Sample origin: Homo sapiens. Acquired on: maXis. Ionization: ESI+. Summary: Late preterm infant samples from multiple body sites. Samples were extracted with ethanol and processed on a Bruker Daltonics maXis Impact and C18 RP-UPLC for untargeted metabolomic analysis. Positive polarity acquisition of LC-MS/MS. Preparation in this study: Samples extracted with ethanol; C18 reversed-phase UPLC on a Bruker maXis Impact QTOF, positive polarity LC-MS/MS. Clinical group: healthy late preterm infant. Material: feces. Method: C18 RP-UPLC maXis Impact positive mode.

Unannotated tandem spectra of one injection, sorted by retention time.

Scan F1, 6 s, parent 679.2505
| m/z | rel. int. |
|---|---|
| 365.1362 | 100 |
| 337.1049 | 55 |
| 366.1385 | 18 |
| 338.1070 | 10 |
| 367.1414 | 4 |
| 339.1116 | 2 |

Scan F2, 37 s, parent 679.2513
| m/z | rel. int. |
|---|---|
| 365.1346 | 100 |
| 337.1039 | 56 |
| 366.1387 | 25 |
| 338.1073 | 11 |
| 367.1410 | 4 |

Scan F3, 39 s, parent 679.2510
| m/z | rel. int. |
|---|---|
| 365.1357 | 100 |
| 337.1040 | 46 |
| 366.1396 | 23 |
| 338.1060 | 9 |
| 367.1425 | 4 |

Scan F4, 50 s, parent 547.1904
| m/z | rel. int. |
|---|---|
| 337.1051 | 100 |
| 338.1080 | 18 |
| 233.0794 | 14 |
| 234.0839 | 3 |

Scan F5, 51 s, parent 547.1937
| m/z | rel. int. |
|---|---|
| 337.1049 | 100 |
| 338.1079 | 23 |
| 233.0778 | 13 |
| 339.1109 | 3 |

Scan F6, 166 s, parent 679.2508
| m/z | rel. int. |
|---|---|
| 365.1359 | 100 |
| 337.1042 | 50 |
| 366.1392 | 21 |
| 338.1077 | 12 |
| 367.1406 | 3 |

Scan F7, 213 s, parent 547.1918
| m/z | rel. int. |
|---|---|
| 337.1034 | 100 |
| 338.1090 | 25 |
| 233.0797 | 13 |
| 339.1083 | 2 |
| 336.9950 | 2 |
| 149.0591 | 2 |
| 407.0619 | 2 |

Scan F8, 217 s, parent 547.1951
| m/z | rel. int. |
|---|---|
| 337.1046 | 100 |
| 338.1069 | 23 |
| 233.0794 | 13 |
| 339.1114 | 3 |
| 234.0805 | 3 |
| 149.0589 | 3 |
| 197.0075 | 2 |

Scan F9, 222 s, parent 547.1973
| m/z | rel. int. |
|---|---|
| 337.1042 | 100 |
| 338.1081 | 21 |
| 233.0781 | 12 |
| 339.1106 | 3 |

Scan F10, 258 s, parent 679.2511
| m/z | rel. int. |
|---|---|
| 365.1355 | 100 |
| 337.1040 | 52 |
| 366.1394 | 24 |
| 338.1087 | 10 |
| 367.1399 | 3 |
| 365.0750 | 3 |

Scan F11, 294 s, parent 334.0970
| m/z | rel. int. |
|---|---|
| 149.0593 | 100 |
| 105.0336 | 27 |
| 150.0623 | 8 |
| 215.0234 | 4 |
| 197.0103 | 3 |
| 106.0384 | 3 |

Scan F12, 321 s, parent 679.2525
| m/z | rel. int. |
|---|---|
| 365.1358 | 100 |
| 337.1043 | 50 |
| 366.1393 | 18 |
| 338.1085 | 9 |
| 367.1437 | 4 |

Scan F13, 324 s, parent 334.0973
| m/z | rel. int. |
|---|---|
| 149.0597 | 100 |
| 105.0334 | 30 |
| 150.0626 | 11 |
| 215.0234 | 8 |
| 197.0114 | 4 |
| 178.9993 | 3 |

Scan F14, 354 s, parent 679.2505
| m/z | rel. int. |
|---|---|
| 365.1362 | 100 |
| 337.1047 | 48 |
| 366.1387 | 23 |
| 338.1080 | 10 |
| 367.1403 | 2 |

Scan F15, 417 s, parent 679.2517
| m/z | rel. int. |
|---|---|
| 365.1351 | 100 |
| 337.1046 | 58 |
| 366.1385 | 22 |
| 338.1097 | 11 |
| 367.1396 | 2 |

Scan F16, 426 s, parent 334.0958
| m/z | rel. int. |
|---|---|
| 149.0596 | 100 |
| 105.0334 | 33 |
| 215.0204 | 14 |
| 150.0614 | 8 |
| 197.0120 | 7 |
| 285.0621 | 4 |
| 179.0023 | 3 |

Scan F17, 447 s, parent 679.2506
| m/z | rel. int. |
|---|---|
| 365.1360 | 100 |
| 337.1050 | 45 |
| 366.1387 | 21 |
| 338.1110 | 11 |
| 367.1415 | 3 |

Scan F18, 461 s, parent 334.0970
| m/z | rel. int. |
|---|---|
| 149.0594 | 100 |
| 105.0332 | 35 |
| 215.0213 | 11 |
| 150.0638 | 10 |
| 197.0086 | 8 |

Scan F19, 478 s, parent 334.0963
| m/z | rel. int. |
|---|---|
| 149.0594 | 100 |
| 105.0343 | 31 |
| 150.0621 | 10 |
| 215.0242 | 5 |
| 106.0354 | 4 |

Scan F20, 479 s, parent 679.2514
| m/z | rel. int. |
|---|---|
| 365.1365 | 100 |
| 337.1054 | 44 |
| 366.1387 | 22 |
| 338.1078 | 11 |
| 367.1441 | 3 |
| 365.0662 | 2 |

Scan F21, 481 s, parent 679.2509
| m/z | rel. int. |
|---|---|
| 365.1357 | 100 |
| 337.1041 | 56 |
| 366.1394 | 26 |
| 338.1079 | 13 |
| 677.4875 | 3 |

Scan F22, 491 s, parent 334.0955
| m/z | rel. int. |
|---|---|
| 149.0605 | 100 |
| 105.0329 | 36 |
| 150.0614 | 7 |

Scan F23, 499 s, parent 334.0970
| m/z | rel. int. |
|---|---|
| 149.0602 | 100 |
| 105.0340 | 35 |
| 150.0622 | 11 |
| 215.0236 | 7 |

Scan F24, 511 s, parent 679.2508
| m/z | rel. int. |
|---|---|
| 365.1357 | 100 |
| 337.1042 | 57 |
| 366.1397 | 27 |
| 338.1070 | 10 |
| 367.1423 | 4 |

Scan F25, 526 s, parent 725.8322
| m/z | rel. int. |
|---|---|
| 725.8332 | 100 |
| 467.3104 | 12 |
| 337.1064 | 9 |
| 438.2877 | 8 |
| 389.2518 | 8 |
| 447.2885 | 8 |
| 331.2116 | 8 |
| 621.4080 | 6 |
| 380.2533 | 6 |
| 365.1377 | 6 |
| 505.3297 | 6 |
| 186.1222 | 6 |
| 679.4568 | 5 |
| 497.3310 | 5 |
| 438.7846 | 5 |
| 233.1762 | 5 |
| 117.0901 | 5 |
| 99.0780 | 4 |

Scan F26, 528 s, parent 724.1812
| m/z | rel. int. |
|---|---|
| 337.1034 | 100 |
| 184.0722 | 59 |
| 438.2857 | 53 |
| 447.2945 | 52 |
| 380.2504 | 49 |
| 467.3134 | 43 |
| 525.3498 | 42 |
| 496.3262 | 41 |
| 563.3755 | 41 |
| 679.4545 | 41 |
| 409.2639 | 35 |
| 621.4200 | 32 |
| 496.8245 | 30 |
| 505.3371 | 29 |
| 365.1316 | 28 |
| 554.3669 | 28 |
| 526.3587 | 26 |
| 273.1871 | 26 |

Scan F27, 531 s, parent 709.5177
| m/z | rel. int. |
|---|---|
| 365.1354 | 100 |
| 117.0906 | 17 |
| 175.1325 | 15 |
| 366.1380 | 12 |
| 337.1073 | 12 |
| 233.1734 | 10 |
| 505.3391 | 9 |
| 157.1223 | 9 |
| 563.3724 | 8 |
| 166.1264 | 7 |
| 99.0803 | 6 |
| 679.4656 | 6 |
| 115.0699 | 6 |
| 447.2962 | 5 |
| 87.0456 | 5 |
| 707.1545 | 4 |
| 108.0857 | 4 |
| 706.1520 | 4 |

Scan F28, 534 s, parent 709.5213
| m/z | rel. int. |
|---|---|
| 365.1371 | 100 |
| 366.1397 | 24 |
| 108.0856 | 19 |
| 117.0912 | 15 |
| 175.1338 | 14 |
| 337.1054 | 12 |
| 137.1065 | 11 |
| 233.1734 | 9 |
| 99.0796 | 9 |
| 87.0440 | 8 |
| 447.2922 | 8 |
| 563.3810 | 6 |
| 115.0768 | 6 |
| 505.3411 | 6 |
| 157.1212 | 5 |
| 215.1467 | 5 |
| 389.2526 | 5 |
| 195.1532 | 5 |

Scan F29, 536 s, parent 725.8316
| m/z | rel. int. |
|---|---|
| 725.8314 | 100 |
| 496.3292 | 9 |
| 467.3110 | 8 |
| 438.2851 | 8 |
| 409.2618 | 7 |
| 117.0901 | 7 |
| 389.2515 | 7 |
| 563.3683 | 6 |
| 467.8127 | 4 |
| 525.3488 | 4 |
| 505.3300 | 4 |
| 380.7530 | 3 |
| 337.1070 | 3 |
| 554.8849 | 3 |
| 175.1325 | 3 |
| 621.4297 | 3 |
| 313.1985 | 3 |
| 409.7682 | 3 |

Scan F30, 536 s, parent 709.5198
| m/z | rel. int. |
|---|---|
| 365.1363 | 100 |
| 366.1394 | 23 |
| 117.0912 | 21 |
| 175.1328 | 18 |
| 137.1059 | 17 |
| 108.0852 | 14 |
| 166.1271 | 12 |
| 157.1219 | 11 |
| 99.0799 | 9 |
| 337.1074 | 9 |
| 621.4183 | 8 |
| 115.0764 | 8 |
| 447.2950 | 8 |
| 233.1770 | 8 |
| 87.0444 | 7 |
| 706.8220 | 6 |
| 563.3778 | 6 |
| 505.3367 | 6 |

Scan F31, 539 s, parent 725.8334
| m/z | rel. int. |
|---|---|
| 725.8336 | 100 |
| 117.0921 | 8 |
| 467.3117 | 8 |
| 505.3410 | 7 |
| 679.4627 | 6 |
| 380.2452 | 6 |
| 447.2895 | 6 |
| 409.7688 | 6 |
| 525.3493 | 5 |
| 621.4186 | 5 |
| 438.2902 | 5 |
| 157.1059 | 5 |
| 467.8135 | 5 |
| 108.0851 | 4 |
| 563.3718 | 4 |
| 313.2019 | 4 |
| 389.2476 | 4 |
| 496.3368 | 4 |

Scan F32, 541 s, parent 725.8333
| m/z | rel. int. |
|---|---|
| 725.8334 | 100 |
| 409.2674 | 10 |
| 467.3073 | 10 |
| 351.2302 | 8 |
| 496.3308 | 7 |
| 117.0904 | 7 |
| 438.2863 | 6 |
| 563.3711 | 6 |
| 525.3459 | 6 |
| 337.1036 | 5 |
| 447.2859 | 5 |
| 467.8099 | 5 |
| 380.7523 | 5 |
| 554.3690 | 5 |
| 313.1996 | 5 |
| 525.8530 | 4 |
| 380.2534 | 4 |
| 554.8723 | 4 |

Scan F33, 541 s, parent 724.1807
| m/z | rel. int. |
|---|---|
| 447.2940 | 100 |
| 409.2685 | 73 |
| 184.0717 | 63 |
| 496.3303 | 61 |
| 233.1711 | 60 |
| 505.3409 | 57 |
| 117.0900 | 51 |
| 467.3103 | 49 |
| 175.1314 | 48 |
| 621.4230 | 44 |
| 563.3752 | 43 |
| 87.0459 | 41 |
| 679.4662 | 41 |
| 438.2931 | 40 |
| 157.1194 | 39 |
| 438.7863 | 39 |
| 389.2499 | 38 |
| 380.2348 | 37 |

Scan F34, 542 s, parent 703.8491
| m/z | rel. int. |
|---|---|
| 365.1364 | 100 |
| 117.0907 | 46 |
| 175.1314 | 38 |
| 115.0752 | 23 |
| 157.1223 | 18 |
| 87.0450 | 18 |
| 233.1738 | 17 |
| 366.1383 | 16 |
| 337.1007 | 15 |
| 99.0818 | 14 |
| 108.0858 | 9 |
| 338.1144 | 8 |
| 563.4970 | 8 |
| 310.3120 | 8 |
| 291.2138 | 7 |
| 79.0662 | 6 |
| 137.1073 | 5 |

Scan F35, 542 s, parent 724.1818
| m/z | rel. int. |
|---|---|
| 380.2468 | 100 |
| 175.1326 | 86 |
| 409.2733 | 76 |
| 467.3078 | 75 |
| 679.4589 | 71 |
| 389.2542 | 70 |
| 447.2869 | 63 |
| 184.0724 | 61 |
| 563.3728 | 59 |
| 438.2872 | 56 |
| 337.1068 | 55 |
| 621.4162 | 54 |
| 525.3497 | 52 |
| 505.3378 | 50 |
| 554.3751 | 43 |
| 437.2877 | 43 |
| 87.0440 | 41 |
| 438.7924 | 40 |

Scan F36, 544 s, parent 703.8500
| m/z | rel. int. |
|---|---|
| 365.1356 | 100 |
| 117.0909 | 46 |
| 175.1337 | 33 |
| 115.0751 | 21 |
| 337.1053 | 16 |
| 366.1372 | 16 |
| 99.0803 | 15 |
| 233.1765 | 14 |
| 108.0855 | 14 |
| 87.0445 | 13 |
| 157.1224 | 11 |
| 137.1054 | 9 |
| 166.1295 | 5 |
| 384.3270 | 5 |
| 158.1252 | 5 |
| 184.0751 | 5 |

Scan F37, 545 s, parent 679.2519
| m/z | rel. int. |
|---|---|
| 365.1356 | 100 |
| 337.1038 | 53 |
| 366.1389 | 20 |
| 338.1079 | 11 |

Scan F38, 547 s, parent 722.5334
| m/z | rel. int. |
|---|---|
| 184.0732 | 100 |
| 438.2885 | 84 |
| 467.3058 | 73 |
| 496.3280 | 70 |
| 175.1333 | 61 |
| 117.0900 | 54 |
| 409.2657 | 51 |
| 468.3139 | 47 |
| 447.2905 | 47 |
| 679.4568 | 47 |
| 438.7892 | 46 |
| 525.3504 | 45 |
| 505.3348 | 44 |
| 389.2517 | 43 |
| 380.2440 | 38 |
| 157.1209 | 37 |
| 331.2165 | 36 |
| 621.4246 | 33 |

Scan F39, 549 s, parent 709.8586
| m/z | rel. int. |
|---|---|
| 365.1360 | 100 |
| 117.0905 | 41 |
| 175.1338 | 32 |
| 366.1378 | 31 |
| 108.0860 | 24 |
| 233.1744 | 22 |
| 157.1216 | 22 |
| 87.0439 | 20 |
| 166.1269 | 17 |
| 137.1073 | 16 |
| 447.2943 | 16 |
| 563.3766 | 15 |
| 505.3383 | 14 |
| 115.0753 | 13 |
| 679.4641 | 12 |
| 621.4139 | 12 |
| 337.1014 | 11 |
| 99.0793 | 11 |

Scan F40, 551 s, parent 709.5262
| m/z | rel. int. |
|---|---|
| 365.1360 | 100 |
| 175.1321 | 35 |
| 117.0904 | 34 |
| 108.0861 | 33 |
| 366.1393 | 20 |
| 166.1286 | 20 |
| 233.1751 | 20 |
| 157.1203 | 16 |
| 115.0751 | 15 |
| 505.3320 | 15 |
| 337.1038 | 13 |
| 621.4196 | 13 |
| 186.1242 | 12 |
| 389.2538 | 12 |
| 137.1064 | 10 |
| 195.1484 | 10 |
| 679.4655 | 9 |
| 447.2949 | 9 |

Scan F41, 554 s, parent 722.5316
| m/z | rel. int. |
|---|---|
| 438.2880 | 100 |
| 184.0718 | 98 |
| 117.0911 | 89 |
| 447.2897 | 89 |
| 409.2672 | 86 |
| 467.3109 | 84 |
| 525.3519 | 74 |
| 496.3340 | 73 |
| 679.4554 | 72 |
| 380.2438 | 70 |
| 389.2471 | 65 |
| 175.1311 | 63 |
| 554.3737 | 63 |
| 563.3751 | 61 |
| 467.8100 | 57 |
| 409.7716 | 53 |
| 621.4233 | 53 |
| 438.7910 | 51 |

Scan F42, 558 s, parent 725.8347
| m/z | rel. int. |
|---|---|
| 725.8336 | 100 |
| 409.2689 | 7 |
| 447.2950 | 5 |
| 467.3100 | 5 |
| 438.2909 | 5 |
| 563.3749 | 4 |
| 117.0910 | 4 |
| 337.1054 | 4 |
| 505.3343 | 4 |
| 380.2471 | 4 |
| 525.3567 | 4 |
| 389.2504 | 4 |
| 438.7908 | 4 |
| 175.1302 | 4 |
| 496.3281 | 4 |
| 679.4518 | 3 |
| 554.3745 | 3 |
| 621.4169 | 3 |

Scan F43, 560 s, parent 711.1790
| m/z | rel. int. |
|---|---|
| 117.0911 | 100 |
| 175.1322 | 85 |
| 108.0873 | 76 |
| 365.1344 | 46 |
| 137.1069 | 42 |
| 115.0758 | 41 |
| 157.1231 | 41 |
| 166.1281 | 40 |
| 505.3341 | 36 |
| 233.1742 | 34 |
| 87.0426 | 31 |
| 366.1371 | 30 |
| 389.2501 | 27 |
| 563.3764 | 27 |
| 337.1049 | 26 |
| 447.2931 | 26 |
| 621.4120 | 22 |
| 99.0802 | 21 |

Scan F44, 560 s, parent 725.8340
| m/z | rel. int. |
|---|---|
| 725.8342 | 100 |
| 438.2895 | 7 |
| 409.2681 | 7 |
| 467.3114 | 6 |
| 447.2906 | 6 |
| 496.3298 | 6 |
| 563.3744 | 5 |
| 679.4602 | 5 |
| 389.2516 | 4 |
| 117.0905 | 4 |
| 438.7950 | 4 |
| 505.3361 | 4 |
| 621.4229 | 4 |
| 380.2475 | 4 |
| 554.3742 | 3 |
| 525.3506 | 3 |
| 371.2423 | 3 |
| 409.7673 | 3 |

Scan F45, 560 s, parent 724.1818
| m/z | rel. int. |
|---|---|
| 117.0911 | 100 |
| 447.2915 | 90 |
| 438.2869 | 90 |
| 563.3747 | 85 |
| 679.4620 | 83 |
| 175.1332 | 82 |
| 409.2677 | 81 |
| 438.7877 | 79 |
| 467.3144 | 78 |
| 496.8339 | 71 |
| 505.3354 | 71 |
| 496.3323 | 69 |
| 621.4185 | 68 |
| 554.3702 | 62 |
| 380.2491 | 57 |
| 467.8125 | 55 |
| 525.3506 | 52 |
| 233.1717 | 52 |

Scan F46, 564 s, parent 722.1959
| m/z | rel. int. |
|---|---|
| 438.2901 | 100 |
| 117.0911 | 88 |
| 409.2673 | 87 |
| 447.2912 | 83 |
| 496.3311 | 80 |
| 467.8126 | 75 |
| 380.2451 | 70 |
| 505.3378 | 68 |
| 467.3115 | 67 |
| 438.7891 | 66 |
| 409.7723 | 55 |
| 496.8305 | 54 |
| 554.3759 | 53 |
| 184.0740 | 47 |
| 679.4604 | 47 |
| 175.1326 | 47 |
| 525.3523 | 45 |
| 157.1031 | 44 |

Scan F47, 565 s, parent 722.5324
| m/z | rel. int. |
|---|---|
| 438.2867 | 100 |
| 447.2919 | 84 |
| 117.0904 | 79 |
| 467.3073 | 67 |
| 496.3278 | 67 |
| 175.1327 | 58 |
| 389.2483 | 57 |
| 679.4543 | 54 |
| 409.2673 | 54 |
| 525.8534 | 51 |
| 525.3512 | 49 |
| 621.4202 | 45 |
| 409.7704 | 44 |
| 496.8304 | 42 |
| 467.8108 | 40 |
| 554.3738 | 38 |
| 184.0730 | 37 |
| 233.1731 | 36 |

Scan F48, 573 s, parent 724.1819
| m/z | rel. int. |
|---|---|
| 438.2862 | 100 |
| 447.2899 | 80 |
| 117.0909 | 77 |
| 467.3067 | 76 |
| 525.3483 | 75 |
| 621.4159 | 74 |
| 409.2673 | 72 |
| 175.1331 | 67 |
| 157.1225 | 61 |
| 563.3753 | 58 |
| 505.3350 | 58 |
| 679.4557 | 58 |
| 496.8309 | 57 |
| 380.2462 | 54 |
| 313.1989 | 50 |
| 554.3672 | 50 |
| 496.3264 | 49 |
| 438.7901 | 46 |

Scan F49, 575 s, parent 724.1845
| m/z | rel. int. |
|---|---|
| 679.4586 | 100 |
| 438.2882 | 95 |
| 117.0912 | 94 |
| 380.2470 | 78 |
| 409.2619 | 70 |
| 496.3323 | 69 |
| 438.7912 | 67 |
| 389.2494 | 64 |
| 563.3770 | 63 |
| 467.3132 | 59 |
| 233.1720 | 58 |
| 175.1337 | 55 |
| 467.8070 | 54 |
| 505.3406 | 49 |
| 380.7536 | 49 |
| 313.2019 | 44 |
| 496.8300 | 40 |
| 621.4224 | 39 |

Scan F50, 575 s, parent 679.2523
| m/z | rel. int. |
|---|---|
| 365.1360 | 100 |
| 337.1039 | 44 |
| 366.1378 | 21 |
| 338.1086 | 9 |
| 367.1429 | 4 |

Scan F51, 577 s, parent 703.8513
| m/z | rel. int. |
|---|---|
| 365.1370 | 100 |
| 117.0906 | 37 |
| 175.1336 | 35 |
| 87.0449 | 26 |
| 115.0766 | 21 |
| 233.1745 | 19 |
| 99.0812 | 15 |
| 366.1363 | 15 |
| 108.0861 | 13 |
| 157.1223 | 12 |
| 337.1068 | 8 |
| 166.1279 | 6 |
| 173.1135 | 5 |
| 184.0676 | 5 |

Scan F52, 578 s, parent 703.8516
| m/z | rel. int. |
|---|---|
| 365.1361 | 100 |
| 117.0900 | 50 |
| 175.1321 | 33 |
| 115.0757 | 26 |
| 157.1227 | 20 |
| 366.1399 | 20 |
| 87.0444 | 18 |
| 108.0851 | 16 |
| 233.1747 | 12 |
| 337.1042 | 10 |
| 99.0813 | 9 |
| 224.1718 | 9 |
| 101.0955 | 6 |
| 97.0659 | 5 |

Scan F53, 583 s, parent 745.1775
| m/z | rel. int. |
|---|---|
| 745.1816 | 100 |
| 184.0712 | 14 |
| 438.2899 | 8 |
| 389.2455 | 6 |
| 447.2970 | 6 |
| 505.3350 | 6 |
| 438.7931 | 6 |
| 737.5049 | 6 |
| 409.2664 | 5 |
| 175.1306 | 5 |
| 467.3096 | 5 |
| 233.1770 | 5 |
| 337.1014 | 5 |
| 117.0882 | 5 |
| 679.4485 | 5 |
| 496.3303 | 4 |
| 310.3111 | 4 |
| 621.4244 | 4 |

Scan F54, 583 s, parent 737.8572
| m/z | rel. int. |
|---|---|
| 184.0733 | 100 |
| 175.1328 | 26 |
| 409.2677 | 25 |
| 117.0905 | 22 |
| 505.3373 | 22 |
| 438.2901 | 21 |
| 496.3340 | 21 |
| 447.2919 | 20 |
| 380.2475 | 20 |
| 157.1213 | 18 |
| 389.2512 | 16 |
| 735.1641 | 16 |
| 186.1239 | 15 |
| 525.3480 | 14 |
| 734.8294 | 14 |
| 467.8118 | 13 |
| 735.5013 | 13 |
| 612.4096 | 13 |

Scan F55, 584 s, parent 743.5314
| m/z | rel. int. |
|---|---|
| 496.3296 | 100 |
| 505.3378 | 87 |
| 621.4302 | 74 |
| 184.0768 | 72 |
| 737.5004 | 72 |
| 679.4583 | 68 |
| 447.2942 | 65 |
| 117.0910 | 62 |
| 215.1456 | 61 |
| 438.7928 | 57 |
| 409.2675 | 55 |
| 337.1072 | 54 |
| 157.1231 | 49 |
| 389.2503 | 44 |
| 467.8220 | 43 |
| 563.3805 | 43 |
| 409.7698 | 42 |
| 738.5126 | 42 |

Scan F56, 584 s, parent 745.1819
| m/z | rel. int. |
|---|---|
| 745.1805 | 100 |
| 184.0709 | 12 |
| 467.3084 | 11 |
| 438.2890 | 11 |
| 563.3803 | 8 |
| 380.2491 | 8 |
| 737.4958 | 7 |
| 679.4566 | 7 |
| 337.1040 | 5 |
| 447.2993 | 5 |
| 117.0886 | 5 |
| 233.1763 | 5 |
| 621.4238 | 5 |
| 496.3242 | 4 |
| 612.4142 | 4 |
| 467.8100 | 4 |
| 389.2508 | 4 |
| 409.2653 | 4 |

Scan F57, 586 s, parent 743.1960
| m/z | rel. int. |
|---|---|
| 447.2910 | 100 |
| 117.0912 | 99 |
| 438.2879 | 95 |
| 389.2513 | 77 |
| 737.5086 | 76 |
| 184.0726 | 75 |
| 467.3064 | 67 |
| 496.3290 | 66 |
| 157.1203 | 60 |
| 233.1726 | 58 |
| 621.4203 | 56 |
| 380.2477 | 54 |
| 496.8325 | 53 |
| 467.8145 | 50 |
| 115.0757 | 46 |
| 525.3635 | 42 |
| 679.4611 | 40 |
| 409.2660 | 39 |

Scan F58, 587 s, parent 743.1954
| m/z | rel. int. |
|---|---|
| 438.2884 | 100 |
| 679.4581 | 90 |
| 621.4218 | 84 |
| 467.3066 | 73 |
| 447.2933 | 72 |
| 525.3489 | 66 |
| 496.3295 | 63 |
| 184.0740 | 61 |
| 496.8367 | 57 |
| 554.3740 | 56 |
| 175.1345 | 54 |
| 563.3762 | 52 |
| 409.2725 | 51 |
| 233.1749 | 49 |
| 117.0919 | 49 |
| 505.3299 | 46 |
| 737.5018 | 41 |
| 115.0761 | 40 |

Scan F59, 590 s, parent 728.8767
| m/z | rel. int. |
|---|---|
| 725.8327 | 100 |
| 725.4999 | 73 |
| 726.1683 | 57 |
| 726.5073 | 37 |
| 117.0917 | 26 |
| 175.1323 | 21 |
| 726.8366 | 13 |
| 87.0443 | 10 |
| 108.0866 | 10 |
| 157.1246 | 10 |
| 166.1282 | 10 |
| 99.0800 | 9 |
| 505.3402 | 9 |
| 563.3751 | 9 |
| 195.1477 | 9 |
| 233.1735 | 8 |
| 447.2931 | 8 |
| 115.0762 | 7 |

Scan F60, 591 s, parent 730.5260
| m/z | rel. int. |
|---|---|
| 117.0914 | 100 |
| 175.1317 | 52 |
| 108.0857 | 42 |
| 137.1066 | 40 |
| 233.1723 | 34 |
| 115.0755 | 31 |
| 99.0810 | 28 |
| 184.0718 | 27 |
| 157.1206 | 24 |
| 621.4187 | 24 |
| 166.1274 | 24 |
| 563.3752 | 23 |
| 447.2949 | 22 |
| 679.4655 | 21 |
| 505.3306 | 20 |
| 591.5311 | 19 |
| 215.1447 | 16 |
| 87.0424 | 16 |
